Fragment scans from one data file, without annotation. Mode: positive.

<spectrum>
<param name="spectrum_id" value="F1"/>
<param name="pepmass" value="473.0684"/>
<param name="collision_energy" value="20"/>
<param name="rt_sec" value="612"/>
<mz>135.044 192.066 282.007 385.085 403.096 416.044</mz>
<intensity>69 62 59 999 49 36</intensity>
</spectrum>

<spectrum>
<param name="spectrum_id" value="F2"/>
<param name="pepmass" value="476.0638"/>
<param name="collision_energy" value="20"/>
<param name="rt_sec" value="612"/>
<mz>135.044 178.227 331.065 388.084 406.094 432.200</mz>
<intensity>62 40 87 999 54 43</intensity>
</spectrum>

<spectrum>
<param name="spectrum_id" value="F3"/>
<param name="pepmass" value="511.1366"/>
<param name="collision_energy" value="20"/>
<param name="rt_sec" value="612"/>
<mz>257.080 258.078 267.132 276.088 326.069 338.104 356.115 361.049 405.144 406.131 423.157 424.139 467.148 511.137</mz>
<intensity>161 999 316 281 59 51 37 125 31 249 167 44 91 39</intensity>
</spectrum>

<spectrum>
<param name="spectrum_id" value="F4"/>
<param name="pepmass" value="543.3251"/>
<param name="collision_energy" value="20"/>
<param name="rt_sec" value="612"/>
<mz>51.959 130.065 169.867 175.119 218.167 325.323 373.117 390.355 391.433 465.977 490.663 543.324</mz>
<intensity>33 47 23 44 29 39 36 37 35 35 35 999</intensity>
</spectrum>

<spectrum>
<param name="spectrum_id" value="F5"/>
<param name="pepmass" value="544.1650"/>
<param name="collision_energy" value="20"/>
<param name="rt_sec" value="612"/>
<mz>75.046 133.023 177.055 178.225 342.076 351.107 351.131 518.247</mz>
<intensity>33 30 999 76 48 546 36 33</intensity>
</spectrum>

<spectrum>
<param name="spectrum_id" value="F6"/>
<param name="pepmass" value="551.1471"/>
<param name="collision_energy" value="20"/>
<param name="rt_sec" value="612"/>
<mz>112.028 126.998 141.821 175.031 184.216 190.772 237.133 257.215 278.901 281.061 298.087 299.071 300.696 316.098 342.077 360.087 414.215 417.129 492.713 506.752 507.156 544.290 551.147</mz>
<intensity>32 36 38 33 42 33 36 35 35 64 537 236 31 117 999 321 39 33 31 34 223 32 470</intensity>
</spectrum>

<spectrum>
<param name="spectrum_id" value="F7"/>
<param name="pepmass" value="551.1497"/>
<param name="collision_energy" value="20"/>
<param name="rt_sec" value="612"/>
<mz>54.026 178.225 261.984 263.005 281.060 290.778 298.087 299.071 306.996 310.239 316.098 342.077 342.099 360.087 363.785 396.357 446.017 446.516 447.018 463.741 507.156 551.147</mz>
<intensity>38 41 38 38 61 37 703 222 47 37 127 999 56 324 35 33 54 74 65 41 201 520</intensity>
</spectrum>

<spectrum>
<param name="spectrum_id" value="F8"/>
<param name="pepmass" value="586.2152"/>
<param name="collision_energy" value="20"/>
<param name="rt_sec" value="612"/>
<mz>52.972 79.073 84.102 87.967 94.021 105.869 185.159 196.246 198.061 258.844 283.126 298.086 316.098 324.160 326.112 342.076 350.001 360.086 383.140 396.160 408.440 414.171 440.901 481.216 498.240 523.203 542.229 586.219</mz>
<intensity>28 43 35 48 28 45 45 28 32 47 162 606 139 196 733 176 29 87 119 153 49 74 49 65 361 47 321 999</intensity>
</spectrum>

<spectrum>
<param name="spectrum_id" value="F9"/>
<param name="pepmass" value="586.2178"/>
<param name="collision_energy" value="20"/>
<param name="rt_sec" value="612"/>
<mz>51.984 60.988 81.057 108.885 115.093 189.972 218.943 287.069 298.087 316.097 324.161 326.112 342.076 347.940 360.088 383.140 396.160 414.170 464.151 481.213 498.240 542.229 543.774 549.276 586.219</mz>
<intensity>36 63 36 44 53 60 60 67 580 95 187 233 261 59 77 102 256 69 105 76 371 260 64 67 999</intensity>
</spectrum>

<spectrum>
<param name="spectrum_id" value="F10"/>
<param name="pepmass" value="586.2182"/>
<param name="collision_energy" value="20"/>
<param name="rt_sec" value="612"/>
<mz>59.905 60.921 151.051 163.934 167.827 176.955 178.226 207.053 225.266 256.158 281.000 283.126 298.087 306.015 316.097 324.159 326.111 328.349 342.076 357.985 360.086 383.140 396.160 449.366 498.240 542.230 567.041 586.219</mz>
<intensity>24 16 18 14 24 17 29 24 21 23 21 21 115 21 39 40 83 19 50 22 23 23 70 19 119 155 19 999</intensity>
</spectrum>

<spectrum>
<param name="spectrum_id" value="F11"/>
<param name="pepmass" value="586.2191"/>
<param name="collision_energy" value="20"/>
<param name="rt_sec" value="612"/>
<mz>62.010 104.017 178.227 223.237 247.270 283.126 298.086 316.060 316.096 324.159 326.111 342.077 360.087 368.385 383.139 396.160 414.168 442.110 481.212 498.238 512.529 542.227 571.102 586.218</mz>
<intensity>32 37 98 54 61 146 554 61 244 227 763 197 92 39 129 196 108 58 70 327 59 332 55 999</intensity>
</spectrum>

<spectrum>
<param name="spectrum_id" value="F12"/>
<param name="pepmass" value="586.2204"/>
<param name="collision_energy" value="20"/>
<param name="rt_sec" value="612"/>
<mz>114.151 115.954 178.226 184.220 186.118 213.939 257.117 298.087 299.071 301.109 316.097 324.160 326.111 342.077 342.171 347.001 360.087 383.139 396.160 411.155 414.171 464.148 480.228 481.213 498.240 542.231 562.806 586.219</mz>
<intensity>27 27 97 29 29 27 34 575 54 32 126 185 70 261 52 28 40 117 220 37 66 58 38 76 334 311 28 999</intensity>
</spectrum>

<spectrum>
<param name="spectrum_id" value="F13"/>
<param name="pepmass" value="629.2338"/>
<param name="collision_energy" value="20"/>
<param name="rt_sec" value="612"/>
<mz>326.111</mz>
<intensity>999</intensity>
</spectrum>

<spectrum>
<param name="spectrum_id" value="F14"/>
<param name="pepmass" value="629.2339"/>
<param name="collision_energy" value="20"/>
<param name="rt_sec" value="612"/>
<mz>178.226 326.111</mz>
<intensity>43 999</intensity>
</spectrum>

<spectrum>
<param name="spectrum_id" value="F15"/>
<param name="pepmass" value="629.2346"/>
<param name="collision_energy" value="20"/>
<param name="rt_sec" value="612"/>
<mz>326.112</mz>
<intensity>999</intensity>
</spectrum>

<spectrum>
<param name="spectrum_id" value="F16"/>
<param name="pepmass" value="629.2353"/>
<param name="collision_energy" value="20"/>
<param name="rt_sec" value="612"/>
<mz>326.112</mz>
<intensity>999</intensity>
</spectrum>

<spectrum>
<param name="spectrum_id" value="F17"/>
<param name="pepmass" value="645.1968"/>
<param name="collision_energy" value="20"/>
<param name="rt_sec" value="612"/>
<mz>75.088 294.049 298.086 299.070 316.097 326.111 341.091 342.076 360.088 368.871 383.139 431.029 453.393 455.139 470.136 473.150 494.138 545.519 553.281 557.218 601.209 626.176 630.602 645.199</mz>
<intensity>36 85 999 89 174 100 58 336 109 37 327 35 38 216 58 61 39 39 31 205 179 37 35 529</intensity>
</spectrum>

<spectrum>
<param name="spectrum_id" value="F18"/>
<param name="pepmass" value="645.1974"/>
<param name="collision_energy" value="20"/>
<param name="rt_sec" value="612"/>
<mz>197.945 283.809 298.086 299.071 310.668 316.062 316.098 326.111 328.731 342.076 348.095 360.086 383.139 396.764 455.139 457.092 470.139 473.150 557.219 601.209 617.750 645.199</mz>
<intensity>52 55 999 66 48 49 234 95 58 411 55 86 304 56 233 109 77 58 250 145 61 558</intensity>
</spectrum>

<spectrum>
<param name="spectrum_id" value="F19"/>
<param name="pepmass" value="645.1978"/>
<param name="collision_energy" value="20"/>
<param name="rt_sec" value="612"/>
<mz>60.929 74.997 83.870 130.087 140.159 217.267 219.166 268.270 277.022 298.086 299.070 314.221 316.097 326.112 342.075 360.089 383.139 447.001 450.699 453.311 455.138 469.035 470.138 557.218 569.988 601.205 627.192 645.199</mz>
<intensity>51 49 46 50 49 43 50 51 49 999 65 54 189 108 264 84 312 48 55 53 188 51 60 228 47 241 79 612</intensity>
</spectrum>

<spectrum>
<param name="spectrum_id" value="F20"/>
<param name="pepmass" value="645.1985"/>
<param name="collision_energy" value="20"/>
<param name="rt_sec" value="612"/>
<mz>121.887 124.090 205.859 209.846 217.061 228.155 255.755 274.220 298.087 299.071 316.097 326.111 341.091 342.076 342.761 348.094 360.089 383.139 404.850 423.068 455.139 469.223 482.673 557.220 600.401 601.209 635.584 645.197</mz>
<intensity>63 65 60 60 64 61 64 66 999 111 217 62 72 289 68 82 116 347 69 57 171 64 67 225 71 173 60 672</intensity>
</spectrum>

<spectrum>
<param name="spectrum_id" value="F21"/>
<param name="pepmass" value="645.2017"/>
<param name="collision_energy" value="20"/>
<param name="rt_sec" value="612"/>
<mz>71.900 105.940 114.864 154.065 178.226 185.803 191.225 243.250 245.858 256.258 298.086 299.070 316.097 326.111 342.074 360.087 383.139 383.879 411.066 417.395 455.140 473.150 540.190 557.218 594.930 601.207 628.170 645.199</mz>
<intensity>35 40 41 38 144 39 40 38 43 37 999 102 205 43 296 83 348 40 37 36 120 68 48 290 38 197 50 575</intensity>
</spectrum>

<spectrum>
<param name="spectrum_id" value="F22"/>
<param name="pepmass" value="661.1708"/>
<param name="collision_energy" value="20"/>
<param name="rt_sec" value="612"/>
<mz>64.989 71.955 162.985 170.093 259.944 265.071 313.050 314.059 326.112 332.070 348.092 358.049 378.267 399.112 400.097 410.156 430.152 435.245 470.823 471.112 573.193 595.831 617.184 661.167</mz>
<intensity>49 32 59 53 59 72 86 999 77 851 59 663 53 154 65 60 59 57 63 153 62 60 63 66</intensity>
</spectrum>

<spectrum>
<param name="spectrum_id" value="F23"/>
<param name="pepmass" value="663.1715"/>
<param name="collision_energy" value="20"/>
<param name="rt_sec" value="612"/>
<mz>271.821 288.064 316.059 317.058 334.071 360.048 361.047 378.060 607.396</mz>
<intensity>30 171 999 31 111 494 39 71 36</intensity>
</spectrum>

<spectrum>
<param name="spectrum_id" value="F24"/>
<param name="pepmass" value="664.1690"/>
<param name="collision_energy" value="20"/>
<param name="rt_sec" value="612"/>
<mz>178.226 316.060 317.057 317.194 335.068 360.050 361.047 398.371 516.214 576.187</mz>
<intensity>116 183 999 33 99 88 582 30 32 45</intensity>
</spectrum>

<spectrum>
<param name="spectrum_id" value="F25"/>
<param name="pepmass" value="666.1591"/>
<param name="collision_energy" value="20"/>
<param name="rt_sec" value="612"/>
<mz>51.032 56.925 65.998 91.968 92.072 104.006 135.973 217.752 243.216 326.112 394.333 416.389 444.941 457.092 466.498 467.137 475.104 645.916 652.930</mz>
<intensity>30 52 51 52 39 61 54 60 57 65 51 54 66 999 51 47 229 39 54</intensity>
</spectrum>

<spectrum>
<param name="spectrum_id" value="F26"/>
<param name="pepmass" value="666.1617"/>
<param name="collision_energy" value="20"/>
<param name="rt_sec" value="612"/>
<mz>69.889 95.971 145.141 168.802 173.809 179.035 185.798 231.135 232.091 318.058 319.060 400.706 403.742 412.482 457.093 475.104</mz>
<intensity>52 51 50 48 45 48 49 57 46 56 76 53 44 49 999 264</intensity>
</spectrum>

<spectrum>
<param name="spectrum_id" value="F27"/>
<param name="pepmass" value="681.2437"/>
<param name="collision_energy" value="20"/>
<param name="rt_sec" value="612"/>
<mz>148.112 165.139 178.226 209.128 330.148 352.103 384.192 560.173 560.224</mz>
<intensity>34 31 46 208 88 82 408 38 999</intensity>
</spectrum>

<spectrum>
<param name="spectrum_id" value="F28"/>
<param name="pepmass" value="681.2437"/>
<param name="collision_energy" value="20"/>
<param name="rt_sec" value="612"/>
<mz>138.960 148.112 165.138 209.129 330.148 352.102 384.192 535.136 560.224 636.588</mz>
<intensity>32 49 47 197 99 108 338 31 999 34</intensity>
</spectrum>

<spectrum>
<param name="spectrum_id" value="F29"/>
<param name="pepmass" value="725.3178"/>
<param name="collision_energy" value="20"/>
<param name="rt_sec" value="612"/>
<mz>178.225 326.111 385.145</mz>
<intensity>33 41 999</intensity>
</spectrum>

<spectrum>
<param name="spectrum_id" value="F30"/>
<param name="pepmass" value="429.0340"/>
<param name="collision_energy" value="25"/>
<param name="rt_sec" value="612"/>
<mz>177.055 209.011 227.022 250.970 253.001 253.105 253.142 254.009 271.012 271.048 272.020 281.007 313.022 325.022 341.018 353.017 371.027</mz>
<intensity>44 36 37 49 91 66 47 481 999 39 34 118 87 58 87 44 32</intensity>
</spectrum>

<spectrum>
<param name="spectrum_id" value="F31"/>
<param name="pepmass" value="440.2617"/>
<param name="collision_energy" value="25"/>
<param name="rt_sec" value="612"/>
<mz>53.981 69.076 80.047 104.034 114.067 178.228 211.132 212.103 255.755 287.233 315.078 334.046 369.995 406.109</mz>
<intensity>50 32 55 44 999 189 58 66 53 56 65 53 50 46</intensity>
</spectrum>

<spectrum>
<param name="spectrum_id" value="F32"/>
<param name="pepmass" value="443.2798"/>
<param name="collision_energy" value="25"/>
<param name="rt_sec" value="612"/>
<mz>117.085 267.122 285.101</mz>
<intensity>999 51 31</intensity>
</spectrum>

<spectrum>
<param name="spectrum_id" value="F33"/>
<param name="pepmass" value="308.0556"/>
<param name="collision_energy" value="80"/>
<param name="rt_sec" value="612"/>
<mz>56.965 70.980 95.049 116.966 130.065 135.044 193.017 211.028</mz>
<intensity>999 31 74 38 32 58 70 145</intensity>
</spectrum>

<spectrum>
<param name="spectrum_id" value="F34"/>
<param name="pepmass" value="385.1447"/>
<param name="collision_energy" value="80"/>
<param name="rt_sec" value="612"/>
<mz>56.965 62.982 65.045 70.065 79.054 84.960 88.997 91.054 95.049 103.985 104.992 107.008 116.966 118.972 119.008 121.023 130.065 131.008 147.003 149.018 151.034 165.050 178.225 185.078 229.105 353.074</mz>
<intensity>301 999 31 34 35 49 63 58 38 220 235 288 42 239 131 105 35 130 55 124 76 54 83 62 67 32</intensity>
</spectrum>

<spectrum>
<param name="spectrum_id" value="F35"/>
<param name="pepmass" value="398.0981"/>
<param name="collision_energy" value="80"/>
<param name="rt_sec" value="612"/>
<mz>56.965 58.933 59.941 73.956 77.951 91.967 92.948 93.946 103.967 107.962 119.962 121.977 125.972 130.065 133.977 134.959 135.957 137.972 139.988 149.972 151.988 153.967 161.972 163.988 179.983 181.998 205.999 208.014</mz>
<intensity>195 47 111 121 97 192 44 71 65 78 109 98 35 56 157 111 999 179 46 41 123 258 142 101 229 105 70 42</intensity>
</spectrum>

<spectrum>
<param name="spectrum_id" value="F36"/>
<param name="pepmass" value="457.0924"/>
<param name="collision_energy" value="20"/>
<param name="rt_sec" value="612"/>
<mz>135.044 222.044 240.054 248.023 266.034 284.044 369.113 387.123 400.071 405.134 413.102 418.081 431.113 433.933 457.092</mz>
<intensity>91 32 63 57 517 494 51 648 50 91 257 39 71 24 999</intensity>
</spectrum>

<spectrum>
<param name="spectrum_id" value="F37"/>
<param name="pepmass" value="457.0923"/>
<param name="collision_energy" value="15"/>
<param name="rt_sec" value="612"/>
<mz>58.970 83.050 135.044 143.890 146.906 178.228 203.208 266.033 281.101 284.044 314.839 352.061 373.014 387.122 397.023 405.133 413.102 413.130 414.962 431.113 433.933 438.534 457.092</mz>
<intensity>6 6 20 6 6 11 6 29 10 23 6 45 6 39 9 7 53 7 9 20 15 6 999</intensity>
</spectrum>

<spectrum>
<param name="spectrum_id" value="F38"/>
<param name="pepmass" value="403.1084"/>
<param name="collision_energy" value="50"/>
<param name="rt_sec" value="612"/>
<mz>73.028 98.956 103.039 116.966 130.065 130.982 142.982 156.998 168.998 171.013 183.013 187.008 201.024 213.024 227.059 257.049</mz>
<intensity>34 36 32 192 44 80 690 321 368 36 73 999 60 544 43 85</intensity>
</spectrum>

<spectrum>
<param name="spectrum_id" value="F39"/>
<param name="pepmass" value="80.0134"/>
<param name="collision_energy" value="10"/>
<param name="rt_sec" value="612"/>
<mz>56.965 59.002 61.040 68.008 74.976 77.013</mz>
<intensity>352 93 447 655 44 999</intensity>
</spectrum>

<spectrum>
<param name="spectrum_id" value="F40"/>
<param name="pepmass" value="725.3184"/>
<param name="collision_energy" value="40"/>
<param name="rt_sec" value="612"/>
<mz>70.065 130.065 135.044 385.144</mz>
<intensity>30 72 41 999</intensity>
</spectrum>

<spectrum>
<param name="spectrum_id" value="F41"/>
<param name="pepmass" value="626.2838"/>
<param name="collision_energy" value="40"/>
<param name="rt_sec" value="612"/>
<mz>129.102 151.040 168.102 186.113 213.124 230.117 291.146 336.145</mz>
<intensity>37 222 714 515 33 46 999 325</intensity>
</spectrum>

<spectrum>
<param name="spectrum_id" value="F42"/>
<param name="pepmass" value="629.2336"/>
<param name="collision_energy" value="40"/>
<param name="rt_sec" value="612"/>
<mz>123.053 130.065 151.048 152.032 169.059 198.053 281.090 309.085 326.111</mz>
<intensity>123 33 69 93 105 96 134 280 999</intensity>
</spectrum>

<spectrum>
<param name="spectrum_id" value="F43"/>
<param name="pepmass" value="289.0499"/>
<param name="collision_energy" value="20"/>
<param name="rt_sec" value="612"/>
<mz>175.999 222.044 240.055 245.124 248.023 258.065 266.034 284.045</mz>
<intensity>40 306 616 46 124 90 999 849</intensity>
</spectrum>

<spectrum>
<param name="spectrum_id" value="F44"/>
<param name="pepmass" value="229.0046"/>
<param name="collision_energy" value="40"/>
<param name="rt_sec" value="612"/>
<mz>67.054 84.044 91.054 95.085 105.070 115.982 116.966 130.065 140.977 158.988 168.972 183.092 190.934</mz>
<intensity>41 33 38 34 32 110 61 57 60 999 40 32 32</intensity>
</spectrum>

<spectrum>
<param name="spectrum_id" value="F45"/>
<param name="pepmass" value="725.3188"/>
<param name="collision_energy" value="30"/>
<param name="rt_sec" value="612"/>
<mz>385.145</mz>
<intensity>999</intensity>
</spectrum>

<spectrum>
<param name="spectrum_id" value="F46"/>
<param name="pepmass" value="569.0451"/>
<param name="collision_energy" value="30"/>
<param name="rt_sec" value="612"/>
<mz>70.065 85.047 130.870 135.044 156.991 213.202 236.880 254.093 288.064 309.320 316.060 334.049 336.096 336.322 337.103 340.033 352.882 368.068 396.135 401.176 448.023 489.088 505.676 553.740</mz>
<intensity>47 30 45 111 75 37 51 239 136 35 67 68 152 49 515 55 46 999 45 35 220 184 52 51</intensity>
</spectrum>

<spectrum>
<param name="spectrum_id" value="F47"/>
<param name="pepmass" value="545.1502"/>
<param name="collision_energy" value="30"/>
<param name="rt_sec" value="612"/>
<mz>177.055 178.227 501.957</mz>
<intensity>999 106 30</intensity>
</spectrum>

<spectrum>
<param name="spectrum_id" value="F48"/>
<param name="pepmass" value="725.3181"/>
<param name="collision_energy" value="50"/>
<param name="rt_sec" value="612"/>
<mz>106.087 128.107 130.065 216.905 241.029 385.144 482.280 502.118 578.783 648.318</mz>
<intensity>32 37 93 41 44 999 53 39 39 40</intensity>
</spectrum>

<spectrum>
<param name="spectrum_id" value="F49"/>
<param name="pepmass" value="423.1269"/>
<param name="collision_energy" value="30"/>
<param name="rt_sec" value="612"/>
<mz>129.066 177.055 181.011 199.022 201.091 211.106 211.154 220.097 224.000 229.086 246.112 247.095 247.145 266.012 295.131 302.106 302.780 307.021 308.158 359.839 379.845 423.127</mz>
<intensity>43 40 38 81 73 58 31 95 39 77 50 999 85 39 31 49 36 35 185 31 33 146</intensity>
</spectrum>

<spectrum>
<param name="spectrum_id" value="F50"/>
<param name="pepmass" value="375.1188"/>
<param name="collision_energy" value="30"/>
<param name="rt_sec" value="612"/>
<mz>114.066 177.055 199.087 253.039 254.048</mz>
<intensity>31 30 999 74 99</intensity>
</spectrum>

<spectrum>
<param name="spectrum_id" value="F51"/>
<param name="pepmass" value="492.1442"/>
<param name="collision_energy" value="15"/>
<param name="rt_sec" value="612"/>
<mz>316.112 492.144</mz>
<intensity>81 999</intensity>
</spectrum>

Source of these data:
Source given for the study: Homo sapiens
Project: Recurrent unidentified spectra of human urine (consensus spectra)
